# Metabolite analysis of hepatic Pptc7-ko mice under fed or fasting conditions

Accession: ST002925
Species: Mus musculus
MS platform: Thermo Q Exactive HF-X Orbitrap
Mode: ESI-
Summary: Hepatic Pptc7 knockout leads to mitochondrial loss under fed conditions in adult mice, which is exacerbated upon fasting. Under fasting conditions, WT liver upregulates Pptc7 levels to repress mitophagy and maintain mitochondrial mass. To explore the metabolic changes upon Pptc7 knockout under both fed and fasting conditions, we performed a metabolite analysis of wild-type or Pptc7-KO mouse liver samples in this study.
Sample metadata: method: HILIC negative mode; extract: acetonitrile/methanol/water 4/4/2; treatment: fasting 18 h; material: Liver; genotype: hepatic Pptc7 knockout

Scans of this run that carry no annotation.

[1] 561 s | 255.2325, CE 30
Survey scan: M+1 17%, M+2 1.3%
61.987 10.75
62.984 0.51
154.947 4.95
172.957 5.75
194.939 0.70
236.938 2.29
255.233 100.00

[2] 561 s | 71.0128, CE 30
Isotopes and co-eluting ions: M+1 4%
53.002 3.44
66.893 0.53
67.918 0.52
68.997 1.39
71.013 100.00

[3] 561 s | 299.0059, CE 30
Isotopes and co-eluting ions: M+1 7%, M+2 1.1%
59.013 22.64
174.992 13.12
217.003 100.00

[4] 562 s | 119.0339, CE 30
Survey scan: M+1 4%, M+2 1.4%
54.112 23.03
54.518 21.90
57.414 22.44
61.987 100.00
73.244 24.51
74.070 22.95
82.748 22.53
84.534 22.08
94.029 45.46
102.594 22.46
112.693 23.36
114.304 27.78

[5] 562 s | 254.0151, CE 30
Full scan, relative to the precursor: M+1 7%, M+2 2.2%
61.987 100.00

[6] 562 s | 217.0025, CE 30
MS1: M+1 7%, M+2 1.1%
59.013 100.00
173.012 4.63
174.992 44.24
217.003 37.43

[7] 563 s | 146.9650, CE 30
57.975 3.80
61.987 100.00

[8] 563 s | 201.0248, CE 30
59.013 100.00
157.035 13.98
201.025 30.22

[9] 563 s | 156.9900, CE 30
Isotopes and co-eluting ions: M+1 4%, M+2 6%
59.013 100.00
112.921 3.69

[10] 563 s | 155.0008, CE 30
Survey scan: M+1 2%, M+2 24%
59.013 100.00

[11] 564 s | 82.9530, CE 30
55.018 0.52
66.958 3.57
82.953 100.00

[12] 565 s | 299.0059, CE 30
59.013 22.58
174.992 14.60
217.003 100.00

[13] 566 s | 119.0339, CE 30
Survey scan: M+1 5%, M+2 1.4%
51.965 22.73
61.008 19.91
61.987 100.00
78.901 19.98
91.103 24.26
94.029 57.81

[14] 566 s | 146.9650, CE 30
61.987 100.00

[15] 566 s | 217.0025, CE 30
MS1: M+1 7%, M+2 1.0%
59.013 100.00
173.012 3.99
174.992 39.89
217.003 35.47

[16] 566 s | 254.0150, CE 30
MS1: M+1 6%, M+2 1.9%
61.987 100.00

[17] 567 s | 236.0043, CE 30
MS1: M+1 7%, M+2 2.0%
59.013 13.67
61.987 100.00
142.998 6.73

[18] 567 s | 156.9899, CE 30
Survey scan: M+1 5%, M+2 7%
59.013 100.00
112.921 3.58

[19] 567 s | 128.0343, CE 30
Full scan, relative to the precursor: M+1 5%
82.029 1.90
84.044 0.54
128.034 100.00

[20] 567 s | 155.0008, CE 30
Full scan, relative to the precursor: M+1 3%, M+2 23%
59.013 100.00

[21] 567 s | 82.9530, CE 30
55.018 0.52
66.958 3.52
82.953 100.00

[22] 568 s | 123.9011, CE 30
79.956 4.32
123.901 100.00

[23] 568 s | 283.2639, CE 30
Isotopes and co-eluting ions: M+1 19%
59.013 7.46
151.025 4.96
157.035 0.92
178.942 0.74
201.025 23.86
283.264 100.00

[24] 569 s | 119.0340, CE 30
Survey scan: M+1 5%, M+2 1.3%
53.082 20.86
61.987 100.00
70.981 17.02
92.996 17.65
94.029 56.84

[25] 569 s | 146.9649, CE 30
61.987 100.00

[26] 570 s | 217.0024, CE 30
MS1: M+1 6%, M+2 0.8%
59.013 100.00
173.012 4.14
174.992 44.56
217.003 36.87

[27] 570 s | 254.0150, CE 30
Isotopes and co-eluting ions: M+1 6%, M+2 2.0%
61.987 100.00

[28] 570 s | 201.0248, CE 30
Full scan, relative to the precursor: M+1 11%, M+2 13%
59.013 100.00
157.035 13.28
201.025 29.42

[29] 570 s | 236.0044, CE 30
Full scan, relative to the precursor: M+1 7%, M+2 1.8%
59.013 9.86
61.987 100.00
142.998 6.56

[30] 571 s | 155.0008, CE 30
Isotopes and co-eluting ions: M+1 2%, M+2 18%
59.013 100.00
